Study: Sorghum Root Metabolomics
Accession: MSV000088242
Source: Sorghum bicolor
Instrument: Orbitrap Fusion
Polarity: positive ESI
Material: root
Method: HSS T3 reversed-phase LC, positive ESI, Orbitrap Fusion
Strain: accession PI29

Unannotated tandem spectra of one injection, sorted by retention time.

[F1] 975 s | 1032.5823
  135.0799 | 999
  325.1792 | 427
  237.1481 | 309
  209.1168 | 292
  173.0955 | 140
  251.1647 | 87
  191.1063 | 65
  493.2584 | 53
  107.0483 | 44
  103.0748 | 42
  400.1723 | 34
  601.4800 | 33
  157.1495 | 32
  177.1283 | 32
  285.9745 | 28

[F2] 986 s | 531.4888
  458.3983 | 999
  123.1159 | 337
  531.4872 | 307
  392.3509 | 257
  359.1447 | 33

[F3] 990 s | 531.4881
  458.3991 | 999
  123.1163 | 347
  531.4874 | 319
  392.3513 | 275
  430.4059 | 70
  515.0244 | 37
  228.8179 | 35
  249.9705 | 32

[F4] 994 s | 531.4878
  458.3998 | 999
  123.1162 | 380
  531.4881 | 380
  392.3522 | 344
  430.3998 | 64
  428.3004 | 57
  346.9555 | 57
  371.8415 | 53

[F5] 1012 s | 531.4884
  458.3988 | 999
  531.4870 | 478
  392.3521 | 313
  123.1160 | 302
  95.0096 | 32

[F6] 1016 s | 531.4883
  458.3993 | 999
  531.4883 | 417
  123.1162 | 283
  392.3521 | 260
  157.0899 | 37
  411.2259 | 36
  212.2165 | 33
  327.9272 | 31
  122.0461 | 30

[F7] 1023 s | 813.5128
  813.5127 | 999
  535.2877 | 844
  519.2927 | 764
  530.4279 | 60
  486.3163 | 56
  133.1401 | 56
  143.8244 | 55
  458.1718 | 54
  94.0959 | 48

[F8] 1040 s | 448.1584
  420.1371 | 999
  402.1259 | 699
  382.0998 | 281
  384.1153 | 140
  400.1101 | 125
